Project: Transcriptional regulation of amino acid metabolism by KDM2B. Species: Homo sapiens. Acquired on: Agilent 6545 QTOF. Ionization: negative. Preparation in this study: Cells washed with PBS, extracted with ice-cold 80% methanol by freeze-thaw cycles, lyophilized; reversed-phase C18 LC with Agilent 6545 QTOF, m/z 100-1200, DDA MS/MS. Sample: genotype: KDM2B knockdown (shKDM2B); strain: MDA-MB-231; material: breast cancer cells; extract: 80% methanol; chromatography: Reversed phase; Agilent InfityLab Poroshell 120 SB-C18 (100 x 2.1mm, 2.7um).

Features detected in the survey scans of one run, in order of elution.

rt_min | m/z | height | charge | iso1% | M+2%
18.22 | 353.0042 | 5.0e4 | - | - | -
18.22 | 405.2833 | 4.6e4 | - | - | -
18.22 | 308.0429 | 4.4e4 | - | - | -
18.22 | 303.0076 | 3.9e4 | - | - | -
18.22 | 415.0212 | 5.4e4 | - | - | -
18.24 | 437.0232 | 8.3e4 | - | - | -
18.26 | 612.4321 | 6.7e4 | - | - | -
18.26 | 614.4299 | 5.3e4 | - | - | -
18.26 | 401.3096 | 5.0e4 | - | - | -
18.26 | 657.4369 | 4.0e4 | - | - | -
18.26 | 182.8958 | 3.2e4 | - | - | -
18.27 | 491.3867 | 1.1e5 | 1 | 39 | 33
18.27 | 443.2803 | 7.1e4 | - | - | -
18.27 | 613.4292 | 7.1e4 | - | - | -
18.27 | 269.0061 | 6.6e4 | - | - | -
18.27 | 267.0103 | 6.6e4 | - | - | -
18.27 | 570.4231 | 6.0e4 | - | - | -
18.27 | 447.0271 | 5.5e4 | - | - | -
18.27 | 656.4389 | 4.4e4 | - | - | -
18.27 | 405.2654 | 4.2e4 | - | - | -
18.27 | 126.8797 | 3.8e4 | - | - | -
18.27 | 445.3532 | 3.5e4 | - | - | -
18.28 | 501.4149 | 1.7e5 | 1 | 35 | -
18.28 | 355.0200 | 1.2e5 | - | - | -
18.28 | 429.1944 | 7.6e4 | 1 | 28 | 52
18.28 | 585.4356 | 6.5e4 | - | - | -
18.28 | 442.2845 | 5.8e4 | - | - | -
18.28 | 451.0383 | 5.2e4 | - | - | -
18.28 | 586.4368 | 4.5e4 | - | - | -
18.28 | 481.0127 | 4.4e4 | - | - | -
18.28 | 193.8568 | 4.2e4 | - | - | -
18.28 | 584.4385 | 4.1e4 | - | - | -
18.28 | 325.0101 | 3.5e4 | - | - | -
18.29 | 480.3095 | 1.1e5 | 1 | 25 | -
18.29 | 180.8988 | 9.6e4 | - | - | -
18.29 | 571.4189 | 9.4e4 | 1 | 32 | -
18.29 | 329.2693 | 8.0e4 | 1 | 25 | -
18.29 | 301.0121 | 7.0e4 | - | - | -
18.29 | 283.0003 | 4.7e4 | - | - | -
18.29 | 371.0149 | 4.7e4 | - | - | -
18.29 | 487.2873 | 4.5e4 | - | - | -
18.29 | 500.4186 | 4.2e4 | - | - | -
18.29 | 497.0246 | 4.1e4 | - | - | -
18.29 | 351.2520 | 3.9e4 | - | - | -
18.29 | 115.9193 | 3.6e4 | - | - | -
18.30 | 413.0247 | 4.9e4 | - | - | -
18.30 | 279.0482 | 4.8e4 | - | - | -
18.30 | 191.8595 | 4.4e4 | - | - | -
18.30 | 486.2915 | 3.5e4 | - | - | -
18.31 | 241.0105 | 2.1e5 | 1 | 10 | -
18.31 | 381.2313 | 1.4e5 | 1 | 19 | -
18.31 | 547.0209 | 4.1e4 | - | - | -
18.31 | 453.0183 | 3.5e4 | - | - | -
18.31 | 376.9854 | 3.3e4 | - | - | -
18.32 | 373.0106 | 1.3e5 | - | - | -
18.32 | 397.0299 | 4.3e4 | - | - | -
18.32 | 629.4444 | 4.1e4 | - | - | -
18.32 | 136.9085 | 3.8e4 | - | - | -
18.32 | 493.0122 | 3.6e4 | - | - | -
18.32 | 395.0341 | 3.4e4 | - | - | -
18.33 | 291.0071 | 2.1e5 | - | - | -
18.33 | 200.9972 | 4.8e4 | - | - | -
18.33 | 449.0060 | 4.6e4 | - | - | -
18.33 | 445.0118 | 3.4e4 | - | - | -
18.34 | 529.0312 | 3.5e4 | - | - | -
18.35 | 469.0290 | 6.9e4 | - | - | -
18.35 | 433.0111 | 5.8e4 | - | - | -
18.36 | 747.5669 | 6.1e4 | - | - | -
18.36 | 473.0044 | 5.8e4 | - | - | -
18.36 | 363.0281 | 4.5e4 | - | - | -
18.36 | 479.0333 | 3.6e4 | - | - | -
18.38 | 337.0291 | 8.8e4 | - | - | -
18.39 | 524.2997 | 1.1e5 | - | - | -
18.39 | 303.0556 | 5.4e4 | - | - | -
18.40 | 283.0215 | 4.8e4 | - | - | -
18.42 | 242.9429 | 8.0e4 | - | - | -
18.42 | 257.0057 | 5.0e4 | - | - | -
18.42 | 523.0013 | 3.6e4 | - | - | -
18.42 | 315.0073 | 3.4e4 | - | - | -
18.43 | 419.0325 | 5.6e4 | - | - | -
18.46 | 403.0209 | 3.6e4 | - | - | -
18.46 | 459.0098 | 3.4e4 | - | - | -
18.46 | 565.0120 | 3.3e4 | - | - | -
18.48 | 146.0300 | 8.7e4 | - | - | -
18.48 | 286.9966 | 7.2e4 | - | - | -
18.48 | 381.0186 | 5.8e4 | - | - | -
18.48 | 525.8087 | 4.3e4 | - | - | -
18.48 | 397.0300 | 4.2e4 | - | - | -
18.48 | 531.0086 | 3.4e4 | - | - | -
18.50 | 568.3616 | 6.6e4 | 1 | 40 | -
18.50 | 425.2583 | 6.1e4 | 1 | 24 | -
18.50 | 315.0274 | 5.3e4 | - | - | -
18.50 | 283.0005 | 4.5e4 | - | - | -
18.50 | 495.0283 | 4.0e4 | - | - | -
18.50 | 435.0075 | 3.8e4 | - | - | -
18.50 | 395.0341 | 3.7e4 | - | - | -
18.50 | 527.0345 | 3.6e4 | - | - | -
18.51 | 417.0003 | 5.0e4 | - | - | -
18.52 | 92.9942 | 1.6e5 | - | - | -
18.52 | 483.0082 | 5.1e4 | - | - | -
18.52 | 283.0213 | 4.1e4 | - | - | -
18.52 | 403.0015 | 3.3e4 | - | - | -
18.53 | 144.9908 | 1.7e5 | - | - | -
18.53 | 116.0339 | 1.2e5 | - | - | -
18.56 | 368.9987 | 8.5e4 | - | - | -
18.56 | 445.0318 | 3.9e4 | - | - | -
18.57 | 209.0034 | 2.2e5 | - | - | -
18.57 | 333.0804 | 1.8e5 | - | - | -
18.57 | 180.9881 | 1.0e5 | - | - | -
18.58 | 226.9943 | 2.4e5 | - | - | -
18.58 | 323.0139 | 1.5e5 | - | - | -
18.58 | 463.0225 | 5.0e4 | - | - | -
18.58 | 344.0642 | 4.5e4 | - | - | -
18.59 | 160.9754 | 1.1e5 | - | - | -
18.59 | 110.9744 | 7.6e4 | - | - | -
18.59 | 170.9863 | 7.0e4 | - | - | -
18.59 | 299.0161 | 6.0e4 | - | - | -
18.59 | 126.9999 | 5.2e4 | - | - | -
18.59 | 360.0721 | 4.5e4 | - | - | -
18.59 | 229.9155 | 3.5e4 | - | - | -
18.59 | 324.9922 | 3.4e4 | - | - | -
18.60 | 194.9876 | 2.1e5 | - | - | -
18.60 | 335.0728 | 1.5e5 | - | - | -
18.60 | 367.0030 | 6.4e4 | - | - | -
18.62 | 139.9963 | 2.0e5 | - | - | -
18.62 | 145.0281 | 1.6e5 | - | - | -
18.62 | 278.0510 | 1.4e5 | - | - | -
18.62 | 223.0196 | 1.2e5 | - | - | -
18.62 | 285.0008 | 8.2e4 | - | - | -
18.62 | 185.0060 | 6.9e4 | - | - | -
18.62 | 418.9961 | 4.4e4 | - | - | -
18.62 | 347.0525 | 4.3e4 | - | - | -
18.63 | 118.0351 | 2.7e5 | - | - | -
18.63 | 334.0759 | 2.1e5 | - | - | -
18.63 | 165.0374 | 2.1e5 | - | - | -
18.63 | 294.0644 | 1.8e5 | - | - | -
18.63 | 187.0425 | 1.6e5 | - | - | -
18.63 | 133.0108 | 1.6e5 | - | - | -
18.63 | 295.0603 | 1.1e5 | - | - | -
18.63 | 164.0410 | 1.1e5 | - | - | -
18.63 | 348.0922 | 5.9e4 | - | - | -
18.63 | 252.9944 | 5.1e4 | - | - | -
18.63 | 384.9939 | 3.6e4 | - | - | -
18.64 | 152.9993 | 4.6e4 | - | - | -
18.65 | 144.0317 | 1.3e5 | - | - | -
18.65 | 288.0770 | 1.1e5 | - | - | -
18.65 | 248.5812 | 5.6e4 | - | - | -
18.65 | 378.0836 | 3.4e4 | - | - | -
18.66 | 230.0538 | 3.2e5 | - | - | -
18.66 | 318.0677 | 2.4e5 | - | - | -
18.66 | 163.0045 | 2.2e5 | - | - | -
18.68 | 244.0693 | 8.3e4 | - | - | -
18.68 | 317.0069 | 7.1e4 | - | - | -
18.68 | 348.0590 | 6.1e4 | - | - | -
18.68 | 208.0450 | 5.6e4 | - | - | -
18.68 | 229.0571 | 5.0e4 | - | - | -
18.68 | 400.0523 | 3.7e4 | - | - | -
18.69 | 145.0280 | 1.8e5 | - | - | -
18.69 | 172.0268 | 1.6e5 | - | - | -
18.69 | 201.0219 | 1.0e5 | - | - | -
18.69 | 132.0129 | 9.1e4 | - | - | -
18.69 | 365.0632 | 4.0e4 | - | - | -
18.69 | 324.0556 | 3.7e4 | - | - | -
18.69 | 186.0463 | 3.4e4 | - | - | -
18.70 | 363.0716 | 7.2e4 | - | - | -
18.70 | 347.0953 | 4.7e4 | - | - | -
18.71 | 149.0229 | 2.2e5 | - | - | -
18.71 | 364.0680 | 7.6e4 | - | - | -
18.71 | 152.9992 | 4.5e4 | - | - | -
18.71 | 372.0533 | 4.3e4 | - | - | -
18.72 | 265.0325 | 2.5e5 | - | - | -
18.72 | 168.8352 | 1.2e5 | - | - | -
18.72 | 129.0197 | 1.0e5 | - | - | -
18.72 | 215.0417 | 7.2e4 | - | - | -
18.72 | 135.0067 | 4.5e4 | - | - | -
18.72 | 296.6170 | 4.4e4 | - | - | -
18.72 | 362.0749 | 3.8e4 | - | - | -
18.73 | 264.0366 | 2.8e5 | - | - | -
18.73 | 157.0147 | 2.5e5 | - | - | -
18.73 | 206.0164 | 2.1e5 | - | - | -
18.73 | 207.0459 | 1.7e5 | - | - | -
18.73 | 170.8321 | 1.6e5 | 1 | 8 | 54
18.73 | 162.0422 | 1.0e5 | - | - | -
18.73 | 292.0314 | 9.8e4 | - | - | -
18.73 | 345.0606 | 9.1e4 | - | - | -
18.75 | 251.0535 | 2.8e5 | - | - | -
18.75 | 148.0266 | 1.6e5 | - | - | -
18.75 | 293.0686 | 1.1e5 | - | - | -
18.75 | 251.9686 | 9.0e4 | - | - | -
18.75 | 252.9671 | 6.3e4 | - | - | -
18.75 | 160.0094 | 6.1e4 | - | - | -
18.75 | 308.0797 | 5.8e4 | - | - | -
18.75 | 416.0605 | 5.1e4 | - | - | -
18.75 | 152.9957 | 4.4e4 | - | - | -
18.76 | 202.0185 | 2.9e5 | - | - | -
18.76 | 103.0230 | 1.4e5 | - | - | -
18.76 | 349.0554 | 1.2e5 | - | - | -
18.76 | 358.0377 | 3.9e4 | - | - | -
18.76 | 106.0153 | 3.3e4 | - | - | -
18.77 | 346.0564 | 1.2e5 | - | - | -
18.77 | 137.0050 | 5.2e4 | - | - | -
18.77 | 414.0676 | 3.7e4 | - | - | -
18.78 | 193.0295 | 2.1e5 | - | - | -
18.78 | 347.0528 | 4.7e4 | - | - | -
18.78 | 107.0140 | 4.5e4 | - | - | -
18.78 | 357.0410 | 4.3e4 | - | - | -
18.79 | 280.0482 | 3.1e5 | - | - | -
18.79 | 350.0516 | 1.4e5 | - | - | -
18.79 | 142.9896 | 1.3e5 | - | - | -
18.79 | 301.0538 | 3.3e4 | - | - | -
18.80 | 281.0448 | 2.1e5 | - | - | -
18.80 | 192.0333 | 1.9e5 | - | - | -
18.80 | 259.0493 | 1.7e5 | - | - | -
18.80 | 331.0448 | 1.3e5 | - | - | -
18.80 | 194.0295 | 9.6e4 | - | - | -
18.80 | 238.9962 | 6.1e4 | - | - | -
18.80 | 160.0264 | 5.6e4 | - | - | -
18.80 | 302.0498 | 4.6e4 | - | - | -
18.80 | 110.9838 | 4.4e4 | - | - | -
18.82 | 174.8278 | 3.6e4 | - | - | -
18.82 | 303.0555 | 1.0e5 | - | - | -
18.83 | 288.0340 | 9.1e4 | - | - | -
18.84 | 332.0411 | 1.4e5 | - | - | -
18.84 | 195.0256 | 1.1e5 | - | - | -
18.84 | 141.9933 | 7.0e4 | - | - | -
18.84 | 330.0486 | 7.0e4 | - | - | -
18.84 | 401.0487 | 4.7e4 | - | - | -
18.86 | 351.0479 | 7.1e4 | - | - | -
18.86 | 402.0444 | 5.1e4 | - | - | -
18.86 | 415.0645 | 4.7e4 | - | - | -
18.87 | 196.9846 | 7.1e4 | - | - | -
18.88 | 287.0383 | 6.1e4 | - | - | -
18.89 | 279.0529 | 1.7e5 | - | - | -
18.89 | 238.0366 | 6.4e4 | - | - | -
18.89 | 371.0571 | 4.2e4 | - | - | -
18.91 | 144.9905 | 9.9e4 | - | - | -
18.92 | 132.8665 | 6.4e4 | - | - | -
18.93 | 111.0185 | 5.2e4 | - | - | -
18.98 | 292.0487 | 1.2e5 | - | - | -
18.98 | 134.8636 | 4.3e4 | - | - | -
18.99 | 293.0447 | 8.2e4 | - | - | -
19.00 | 170.9899 | 8.6e4 | - | - | -
19.00 | 186.9329 | 4.2e4 | - | - | -
19.01 | 222.9838 | 8.1e4 | - | - | -
19.02 | 291.0521 | 6.2e4 | - | - | -
19.04 | 103.9187 | 4.0e4 | - | - | -
19.08 | 207.0289 | 7.8e4 | - | - | -
19.10 | 205.9315 | 7.2e4 | - | - | -
19.10 | 102.9473 | 6.9e4 | - | - | -
19.10 | 258.9156 | 3.4e4 | - | - | -
19.12 | 93.0063 | 4.3e4 | - | - | -
19.13 | 191.9312 | 3.3e4 | - | - | -
19.15 | 206.0326 | 5.6e4 | - | - | -
19.19 | 251.9382 | 6.0e4 | - | - | -
19.24 | 101.0229 | 7.6e4 | - | - | -
19.25 | 221.9460 | 2.3e5 | - | - | -
19.27 | 138.9835 | 6.4e4 | - | - | -
19.30 | 247.0453 | 6.1e4 | - | - | -
19.33 | 173.0445 | 4.7e4 | - | - | -
19.35 | 189.0179 | 5.5e4 | - | - | -
19.37 | 426.0223 | 1.0e5 | 1 | 13 | -
19.37 | 188.0216 | 4.9e4 | - | - | -
19.38 | 202.0375 | 3.5e4 | - | - | -
19.39 | 403.5551 | 3.6e4 | - | - | -
19.40 | 188.9809 | 5.4e4 | - | - | -
19.41 | 158.9775 | 9.1e4 | - | - | -
19.46 | 402.9943 | 4.7e4 | - | - | -
19.46 | 442.0178 | 3.8e4 | - | - | -
19.49 | 235.0218 | 6.8e4 | - | - | -
19.51 | 209.0276 | 5.2e4 | - | - | -
19.52 | 234.0255 | 8.9e4 | - | - | -
19.52 | 188.9809 | 5.2e4 | - | - | -
19.58 | 249.0380 | 4.4e4 | - | - | -
19.65 | 190.0179 | 5.4e4 | - | - | -
19.70 | 189.0177 | 4.4e4 | - | - | -
19.71 | 98.9543 | 1.4e5 | - | - | -
19.73 | 199.9353 | 3.8e4 | - | - | -
19.80 | 164.0236 | 4.1e4 | - | - | -
19.82 | 567.9149 | 6.9e4 | - | - | -
19.83 | 604.9052 | 3.7e4 | - | - | -
19.86 | 190.0006 | 4.0e4 | - | - | -
19.86 | 165.0201 | 1.5e5 | - | - | -
19.86 | 163.0409 | 1.0e5 | - | - | -
19.88 | 190.0178 | 3.8e4 | - | - | -
19.97 | 289.0582 | 1.1e5 | - | - | -
19.99 | 193.0156 | 6.9e4 | - | - | -
20.01 | 135.0094 | 4.7e4 | - | - | -
20.04 | 196.0345 | 3.7e4 | - | - | -
20.05 | 228.8850 | 4.8e4 | - | - | -
20.13 | 188.9065 | 4.2e4 | - | - | -
20.14 | 197.9393 | 5.8e4 | - | - | -
20.15 | 505.9878 | 1.0e5 | - | - | -
20.32 | 174.0080 | 6.8e4 | - | - | -
20.66 | 178.0234 | 3.7e4 | - | - | -
20.73 | 174.0080 | 6.7e4 | - | - | -
20.90 | 178.0235 | 3.5e4 | - | - | -
20.91 | 173.0254 | 3.6e4 | - | - | -
20.93 | 174.0445 | 7.3e4 | - | - | -
20.93 | 205.0516 | 4.5e4 | - | - | -
20.97 | 142.9950 | 3.5e4 | - | - | -
21.06 | 188.9065 | 3.5e4 | - | - | -
21.08 | 173.0253 | 3.4e4 | - | - | -
21.14 | 192.9278 | 9.4e4 | - | - | -
21.16 | 194.9235 | 4.2e4 | - | - | -
21.23 | 132.8666 | 6.2e4 | - | - | -
21.32 | 174.0445 | 7.9e4 | - | - | -
21.32 | 134.8636 | 3.5e4 | - | - | -
21.36 | 169.8329 | 3.4e4 | - | - | -
21.46 | 173.0443 | 3.4e4 | - | - | -
21.47 | 163.0410 | 5.4e4 | - | - | -
21.48 | 173.0254 | 3.7e4 | - | - | -
21.63 | 163.0045 | 5.2e4 | - | - | -
21.77 | 163.0410 | 5.3e4 | - | - | -
21.95 | 163.0046 | 4.6e4 | - | - | -
22.19 | 188.9066 | 3.3e4 | - | - | -
22.21 | 162.9852 | 5.7e4 | - | - | -
22.33 | 163.0045 | 4.5e4 | - | - | -
22.44 | 163.0044 | 5.1e4 | - | - | -
22.50 | 162.9850 | 5.3e4 | - | - | -
22.79 | 174.0445 | 8.2e4 | - | - | -
22.87 | 197.9392 | 3.7e4 | - | - | -
23.04 | 163.0045 | 4.8e4 | - | - | -
23.27 | 162.9850 | 5.8e4 | - | - | -
23.33 | 197.9392 | 3.6e4 | - | - | -
23.39 | 162.9850 | 5.4e4 | - | - | -
23.56 | 197.9392 | 3.6e4 | - | - | -
23.67 | 162.9852 | 5.6e4 | - | - | -
24.13 | 162.9852 | 6.1e4 | - | - | -
24.84 | 197.9393 | 3.3e4 | - | - | -
24.92 | 163.0045 | 4.9e4 | - | - | -
25.01 | 163.0044 | 5.4e4 | - | - | -
25.01 | 197.9390 | 3.3e4 | - | - | -
25.16 | 163.0046 | 4.8e4 | - | - | -
25.22 | 162.9851 | 6.2e4 | - | - | -
25.27 | 197.9393 | 3.4e4 | - | - | -
25.38 | 163.0044 | 4.9e4 | - | - | -
25.63 | 163.0043 | 4.6e4 | - | - | -
25.78 | 163.0045 | 4.7e4 | - | - | -
25.81 | 162.9852 | 5.7e4 | - | - | -
25.98 | 211.8734 | 4.3e4 | - | - | -
26.00 | 164.9263 | 6.7e4 | - | - | -
26.09 | 162.9851 | 5.9e4 | - | - | -
26.28 | 197.9393 | 3.5e4 | - | - | -
26.34 | 188.9065 | 3.2e4 | - | - | -
26.35 | 164.9264 | 6.8e4 | - | - | -
26.67 | 163.0046 | 4.9e4 | - | - | -
26.73 | 165.0201 | 7.0e4 | - | - | -
27.52 | 197.9392 | 3.3e4 | - | - | -
27.56 | 165.0199 | 6.7e4 | - | - | -
27.60 | 164.9264 | 7.3e4 | - | - | -
27.76 | 197.9394 | 3.4e4 | - | - | -
27.83 | 151.0213 | 3.9e4 | - | - | -
27.90 | 193.0155 | 5.0e4 | - | - | -
27.98 | 192.9277 | 5.2e4 | - | - | -
28.09 | 192.9277 | 5.2e4 | - | - | -
28.13 | 165.0200 | 7.6e4 | - | - | -
28.22 | 164.9263 | 6.4e4 | - | - | -
28.26 | 193.0155 | 4.9e4 | - | - | -
28.29 | 192.9277 | 5.2e4 | - | - | -
28.74 | 192.9278 | 4.9e4 | - | - | -
28.90 | 193.0155 | 4.5e4 | - | - | -
28.93 | 162.9850 | 6.9e4 | - | - | -
28.97 | 197.9394 | 3.4e4 | - | - | -
28.99 | 193.0155 | 5.1e4 | - | - | -
29.11 | 193.0155 | 4.6e4 | - | - | -
29.40 | 193.0155 | 5.2e4 | - | - | -
29.51 | 163.0045 | 4.9e4 | - | - | -
29.54 | 164.9263 | 6.4e4 | - | - | -
29.55 | 192.9280 | 4.8e4 | - | - | -
29.61 | 162.9850 | 6.1e4 | - | - | -
